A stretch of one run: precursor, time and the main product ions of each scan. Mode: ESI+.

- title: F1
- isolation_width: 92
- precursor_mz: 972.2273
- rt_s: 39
119.102  30
155.078  100
157.075  29
250.103  23
252.100  16
345.128  31
347.125  28
440.151  54
442.150  69
444.146  33
532.086  11
534.085  10
535.177  37
537.173  59
539.170  34
630.202  15
632.199  31
634.195  25

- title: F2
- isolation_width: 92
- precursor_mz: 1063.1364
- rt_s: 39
119.102  29
155.078  100
157.075  29
250.102  23
345.126  29
347.124  25
440.152  59
442.148  69
444.146  27
532.088  16
535.175  53
537.172  76
539.171  32
629.109  17
630.202  34
632.199  61
634.194  32
727.220  21

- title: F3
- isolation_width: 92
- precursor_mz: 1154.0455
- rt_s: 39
119.102  40
155.078  100
157.074  37
250.104  24
252.099  17
345.128  28
347.124  34
440.150  49
442.149  71
444.146  44
532.082  20
535.173  39
537.173  56
539.173  41
541.169  16
630.202  22
632.195  23
634.195  20

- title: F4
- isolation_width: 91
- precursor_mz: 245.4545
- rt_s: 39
119.102  54
155.078  79
157.076  24
223.063  6
247.014  100
250.104  6
252.100  5

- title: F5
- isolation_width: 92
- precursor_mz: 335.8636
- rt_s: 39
155.078  4
308.088  100
309.090  11

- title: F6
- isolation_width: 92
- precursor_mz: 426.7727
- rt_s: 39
119.103  47
155.079  100
157.075  30
250.103  20
252.100  13
345.129  24
347.126  21
349.123  7
406.182  13
442.151  4
447.254  22
448.255  5
450.214  6

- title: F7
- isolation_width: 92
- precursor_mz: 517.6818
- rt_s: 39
119.102  45
155.078  100
157.075  33
250.104  17
252.100  10
345.129  17
347.125  18
349.120  5
440.152  7
442.150  12
444.151  5
501.311  18
502.312  4
507.248  11
517.307  11

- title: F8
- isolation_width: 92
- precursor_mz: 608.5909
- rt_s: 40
119.103  32
155.079  100
156.079  4
157.075  29
250.104  20
252.101  12
308.087  8
345.129  21
347.126  21
349.122  6
440.155  20
442.151  26
444.150  12

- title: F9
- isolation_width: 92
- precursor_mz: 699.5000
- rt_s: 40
119.102  34
155.079  100
157.075  31
250.103  21
252.100  15
345.128  21
347.125  20
349.121  7
440.154  32
442.150  42
444.147  21
535.176  7
537.173  14
539.174  8

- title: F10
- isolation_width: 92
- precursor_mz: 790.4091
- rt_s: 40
119.102  30
155.078  100
157.075  31
250.104  23
252.100  13
345.128  26
347.125  25
349.121  9
440.154  40
442.150  50
443.150  4
444.146  25
532.086  4
534.085  4
535.177  17
537.174  30
539.173  20
541.166  6

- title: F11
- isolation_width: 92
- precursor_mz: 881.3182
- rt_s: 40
119.101  27
155.078  100
157.075  30
250.102  23
252.101  14
345.127  30
347.126  30
349.122  7
440.153  45
442.150  58
443.150  7
444.145  25
535.176  29
537.174  45
539.169  29
541.169  9
632.197  11
634.196  11

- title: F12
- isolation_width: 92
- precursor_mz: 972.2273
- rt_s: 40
119.102  29
155.078  100
157.075  29
250.104  24
252.100  15
345.129  31
347.125  29
440.152  61
442.150  77
444.146  38
535.179  39
537.175  73
539.171  41
541.167  12
630.201  15
632.198  33
634.195  23
727.224  9

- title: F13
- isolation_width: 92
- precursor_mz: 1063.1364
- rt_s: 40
119.102  38
155.078  100
157.075  31
250.104  25
345.127  33
347.125  28
440.154  74
442.151  81
444.148  28
535.179  62
537.177  86
539.171  35
630.203  32
632.199  57
634.196  31
727.222  19
919.270  16
1014.292  14

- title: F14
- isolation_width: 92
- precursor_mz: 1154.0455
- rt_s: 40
119.101  45
155.078  100
157.075  36
250.104  19
345.128  26
347.125  29
440.153  47
442.150  74
444.147  49
535.177  41
537.174  59
539.173  55
541.174  20
630.201  25
632.199  35
634.196  27
636.196  16
727.223  17

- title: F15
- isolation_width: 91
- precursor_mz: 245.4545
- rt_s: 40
119.102  56
155.079  80
157.075  29
204.103  64
205.103  12
207.027  6
223.061  18
247.016  100
250.105  7
281.046  7

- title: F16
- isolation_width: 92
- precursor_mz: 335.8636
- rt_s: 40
155.078  6
308.088  100
309.090  11

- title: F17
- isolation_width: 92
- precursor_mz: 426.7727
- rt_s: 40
119.103  48
155.079  100
157.076  31
250.103  22
252.101  14
345.129  23
347.125  23
349.123  7
406.183  10
447.253  22
448.256  4

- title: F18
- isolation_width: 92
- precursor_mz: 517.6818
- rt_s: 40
119.103  36
155.079  100
157.075  30
250.104  18
252.100  13
345.130  21
347.125  19
349.122  7
440.152  7
442.150  8
501.310  7

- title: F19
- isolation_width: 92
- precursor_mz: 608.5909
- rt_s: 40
119.102  37
155.078  100
157.075  32
250.103  21
252.099  14
308.086  5
345.128  20
347.125  22
349.122  7
440.154  22
442.149  28
444.147  14
500.848  6
559.893  5

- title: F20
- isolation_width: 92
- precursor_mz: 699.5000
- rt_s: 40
119.102  33
155.079  100
156.079  4
157.075  30
250.104  22
252.099  13
345.128  24
347.125  23
349.121  8
440.152  28
442.152  37
444.147  15
535.176  7
537.175  12
539.167  7

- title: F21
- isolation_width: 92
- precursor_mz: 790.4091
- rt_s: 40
119.102  31
155.079  100
157.075  30
250.103  21
252.100  14
345.128  28
347.124  27
349.122  9
440.152  33
442.150  45
443.151  4
444.146  21
535.179  17
537.176  27
539.171  19
541.170  6
632.198  5

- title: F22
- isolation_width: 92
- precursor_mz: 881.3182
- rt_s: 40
119.102  28
155.079  100
157.075  31
250.103  23
252.100  15
345.128  31
347.124  30
349.120  11
440.153  53
442.151  66
443.151  7
444.148  31
535.178  30
537.175  53
539.170  33
541.169  10
632.201  15
634.197  12

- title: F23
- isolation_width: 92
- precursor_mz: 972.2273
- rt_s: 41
119.103  32
155.078  100
157.075  31
250.103  23
252.100  15
345.129  33
347.122  30
440.153  65
442.152  84
444.145  35
535.177  55
537.175  86
539.171  50
541.168  13
630.202  27
632.197  53
634.195  46
636.192  17

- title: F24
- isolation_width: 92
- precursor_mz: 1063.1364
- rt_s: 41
119.102  30
155.079  90
157.075  26
250.104  22
345.128  34
347.125  26
440.151  71
442.150  80
444.147  28
535.180  68
537.174  100
539.172  37
630.204  32
632.201  70
634.196  39
727.225  29
729.219  20
1014.299  14

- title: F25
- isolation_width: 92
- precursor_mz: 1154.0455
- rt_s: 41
119.102  46
155.079  100
157.075  38
250.104  21
345.129  25
347.125  35
440.152  53
442.148  80
444.147  59
535.177  45
537.175  73
539.171  67
541.169  26
630.205  30
632.199  42
634.195  32
636.195  19
727.220  21

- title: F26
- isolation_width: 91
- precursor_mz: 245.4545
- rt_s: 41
119.102  30
155.078  66
157.075  20
204.103  100
205.104  14
206.031  5
207.030  6
223.062  15
247.012  28
250.104  6
281.051  5

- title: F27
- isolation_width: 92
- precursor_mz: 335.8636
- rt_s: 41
119.102  6
155.078  11
281.047  5
308.087  100
309.090  11

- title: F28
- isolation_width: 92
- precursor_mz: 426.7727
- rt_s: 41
119.102  53
155.079  100
156.080  4
157.075  33
250.104  23
252.100  13
345.128  21
347.128  20
349.121  6
406.182  5
442.150  4
447.253  12

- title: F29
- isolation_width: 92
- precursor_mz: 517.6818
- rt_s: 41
119.102  42
155.078  100
157.074  31
250.104  18
252.098  12
345.128  15
347.124  15
349.120  5
440.151  6
442.146  6
501.313  5

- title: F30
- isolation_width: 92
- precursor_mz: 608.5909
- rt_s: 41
119.102  35
155.079  100
157.075  30
250.103  20
252.100  12
345.129  22
347.125  21
349.121  6
440.153  12
442.150  18
444.147  9
559.895  6

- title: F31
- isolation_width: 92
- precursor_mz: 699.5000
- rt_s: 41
119.102  31
155.079  100
157.075  30
250.104  26
252.101  17
345.129  30
347.125  28
349.120  9
440.155  46
441.158  4
442.152  59
443.151  6
444.147  28
446.144  5
535.179  12
537.176  20
539.174  13

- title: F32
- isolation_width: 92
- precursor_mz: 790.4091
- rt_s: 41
119.102  29
155.079  100
157.075  31
250.104  26
252.100  15
345.127  33
347.123  32
349.121  10
440.153  55
442.150  68
443.149  7
444.147  33
446.145  7
535.178  28
537.177  44
539.174  29
541.168  9
632.197  6

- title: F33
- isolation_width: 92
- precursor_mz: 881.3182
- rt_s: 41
119.102  28
155.078  100
157.075  32
250.102  21
252.101  14
345.127  30
347.124  31
349.122  9
440.151  45
442.150  60
443.148  6
444.145  26
535.177  19
537.174  30
539.171  19
632.196  11
634.194  9
863.477  10

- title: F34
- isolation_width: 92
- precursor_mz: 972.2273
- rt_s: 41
119.102  24
155.078  78
157.075  23
250.103  21
252.099  13
345.128  29
347.124  25
440.152  56
442.148  84
444.147  34
535.177  55
537.173  100
539.171  53
541.166  18
630.199  23
632.198  52
634.197  40
636.189  14

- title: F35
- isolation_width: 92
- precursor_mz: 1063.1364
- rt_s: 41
119.102  36
155.078  93
157.075  26
250.103  23
345.126  31
347.124  24
440.152  77
442.150  82
444.146  29
535.175  72
537.176  100
539.171  44
630.201  50
632.199  88
634.193  46
725.227  17
727.223  36
729.224  26

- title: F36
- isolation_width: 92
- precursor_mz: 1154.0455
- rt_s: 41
119.101  47
155.078  100
157.074  37
250.103  21
252.100  19
345.126  28
347.125  36
440.152  49
442.150  74
444.145  46
535.175  38
537.174  55
539.172  48
541.166  18
630.201  28
632.197  29
634.194  26
919.270  20

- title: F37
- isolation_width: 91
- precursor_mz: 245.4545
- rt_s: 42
119.102  23
155.078  58
157.075  18
204.102  100
205.106  13
206.030  8
207.029  6
223.061  17
235.199  44
236.201  5
247.012  27
250.103  10
252.097  6
255.053  8
267.110  5
281.047  6

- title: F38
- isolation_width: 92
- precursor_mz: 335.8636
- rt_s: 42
119.102  8
155.078  16
157.075  5
281.049  6
297.079  4
308.088  100
309.090  11
317.076  5

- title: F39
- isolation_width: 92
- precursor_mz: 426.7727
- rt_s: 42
119.102  52
155.079  100
157.075  33
250.103  28
252.100  18
345.127  11
347.125  11
447.252  8

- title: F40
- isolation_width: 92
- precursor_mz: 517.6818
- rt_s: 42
119.103  40
155.079  100
156.079  4
157.075  31
250.105  20
252.101  11
345.129  19
347.127  18
349.123  6
440.150  7
442.150  11
444.150  5

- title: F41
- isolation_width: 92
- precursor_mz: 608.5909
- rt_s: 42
119.103  37
155.078  100
156.078  4
157.075  29
250.104  19
252.102  14
345.128  19
347.124  19
349.122  6
440.153  13
442.150  17
444.147  7
559.892  9
560.897  4

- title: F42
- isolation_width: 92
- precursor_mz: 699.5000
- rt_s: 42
119.102  31
155.079  100
156.079  4
157.076  29
250.103  24
252.101  15
345.127  28
347.125  26
349.123  8
440.153  38
442.148  50
443.149  5
444.147  24
446.141  5
535.175  11
537.173  18
539.171  10

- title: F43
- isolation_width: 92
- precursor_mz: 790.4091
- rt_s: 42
119.102  25
155.079  100
157.076  30
250.103  23
252.100  15
345.128  32
347.125  30
349.121  9
440.154  49
442.152  65
443.150  6
444.148  31
446.142  6
535.179  19
537.175  35
538.182  5
539.173  19
541.168  5

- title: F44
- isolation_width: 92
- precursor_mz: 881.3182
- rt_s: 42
119.103  25
155.078  100
157.075  31
250.103  28
252.102  16
345.126  33
347.125  33
349.121  10
440.152  51
442.150  62
443.149  7
444.147  29
535.175  24
537.173  36
539.170  26
541.165  7
632.195  7
634.195  6

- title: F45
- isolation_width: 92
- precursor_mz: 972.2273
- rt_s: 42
119.102  28
155.078  100
157.075  30
250.102  25
252.099  14
345.129  37
347.123  30
440.153  70
442.151  93
444.146  41
535.177  54
537.174  94
539.172  58
541.167  16
630.204  21
632.201  48
634.197  37
727.227  12

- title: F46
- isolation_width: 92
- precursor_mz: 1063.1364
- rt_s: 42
119.102  28
155.078  83
157.075  26
250.103  20
345.127  28
347.125  26
440.153  81
442.150  79
444.145  28
535.177  79
537.174  100
539.171  42
630.204  49
632.199  85
634.195  48
725.229  15
727.220  33
729.219  25

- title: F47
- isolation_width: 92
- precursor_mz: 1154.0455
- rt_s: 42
119.102  47
155.078  100
157.075  41
250.104  20
345.128  26
347.124  34
440.153  52
442.151  75
444.146  51
535.178  43
537.174  58
539.170  55
541.167  21
630.202  28
632.197  28
634.194  27
727.229  19
919.271  19

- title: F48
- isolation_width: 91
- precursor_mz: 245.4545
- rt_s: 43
119.102  28
155.077  74
157.074  23
160.131  5
204.102  39
206.030  10
207.029  6
223.061  19
235.200  100
236.202  9
247.014  21
250.101  8
251.196  20
252.099  6
255.048  8
265.121  5
267.109  7
281.049  9

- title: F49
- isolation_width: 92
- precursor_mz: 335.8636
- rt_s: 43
119.102  23
155.079  45
157.074  14
250.103  7
252.101  6
281.048  13
281.100  5
297.079  8
299.070  4
308.088  100
309.089  9
317.076  14
319.071  4
330.071  4

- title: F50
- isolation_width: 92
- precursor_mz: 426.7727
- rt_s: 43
119.103  50
155.078  100
157.075  31
250.102  22
252.100  14
345.130  21
347.125  20
349.120  6
447.249  4

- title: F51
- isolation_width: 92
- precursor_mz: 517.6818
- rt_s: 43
119.102  40
155.079  100
157.075  29
250.103  18
252.099  13
345.126  17
347.123  18
349.120  6
440.151  11
442.151  14
444.146  6

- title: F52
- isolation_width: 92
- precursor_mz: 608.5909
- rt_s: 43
119.102  33
155.078  100
157.075  30
250.103  20
252.099  12
345.128  23
347.124  23
349.119  7
440.151  23
442.148  32
444.148  15
500.843  7
559.892  7
656.378  15

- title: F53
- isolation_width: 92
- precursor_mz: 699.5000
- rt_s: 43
119.102  30
155.078  100
156.079  4
157.074  29
250.103  22
252.100  15
345.128  23
347.123  23
349.121  7
440.152  31
442.148  40
443.147  4
444.146  20
535.174  8
537.174  14
539.172  9
656.379  11
657.382  4

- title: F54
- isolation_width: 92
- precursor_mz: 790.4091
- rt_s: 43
119.101  29
155.078  100
157.075  29
250.103  23
252.099  16
345.127  30
347.124  30
349.121  9
440.153  41
441.156  4
442.148  52
443.152  6
444.145  26
446.142  5
535.177  17
537.172  30
539.171  15
541.169  5

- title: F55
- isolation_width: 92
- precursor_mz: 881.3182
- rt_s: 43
119.102  28
155.078  100
157.075  29
250.102  23
252.099  16
345.127  30
347.124  29
349.121  9
440.151  46
442.148  66
444.147  32
535.176  33
537.174  59
539.169  36
541.166  11
630.202  9
632.196  18
634.194  14

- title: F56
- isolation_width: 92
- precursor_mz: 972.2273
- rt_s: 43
119.101  39
155.078  100
157.075  29
250.102  23
252.099  16
345.125  35
347.123  31
440.152  71
442.147  96
444.146  41
535.176  59
537.173  96
539.171  61
630.201  22
632.195  47
634.195  31
919.267  16
1014.291  17

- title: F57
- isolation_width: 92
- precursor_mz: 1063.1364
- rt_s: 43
119.102  42
155.078  95
157.074  29
345.127  32
347.123  27
440.151  75
442.148  86
444.144  28
535.175  71
537.171  100
539.168  44
630.198  42
632.196  75
634.195  40
727.223  30
729.219  25
919.265  26
1014.288  22

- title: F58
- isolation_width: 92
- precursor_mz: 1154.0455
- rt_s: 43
119.102  49
155.077  100
157.075  42
345.127  27
347.125  35
440.151  55
442.147  84
444.144  60
535.176  45
537.172  69
539.170  66
541.166  26
630.199  34
632.197  33
634.195  26
919.268  24
1014.288  26
1016.284  28

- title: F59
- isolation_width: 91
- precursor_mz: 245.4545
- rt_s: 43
102.088  10
119.101  32
155.078  56
157.073  15
160.027  6
204.103  12
206.030  28
207.027  16
223.060  43
224.061  8
235.200  100
236.202  8
247.012  25
250.106  6
251.194  50
255.052  11
267.112  14
281.051  13

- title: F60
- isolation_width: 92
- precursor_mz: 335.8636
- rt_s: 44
119.102  21
122.079  6
155.078  36
157.075  12
281.051  27
281.095  10
282.049  7
297.079  17
298.081  5
299.068  8
308.087  100
309.089  12
317.076  26
319.071  6
330.070  4
365.108  7

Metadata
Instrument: TripleTOF 6600
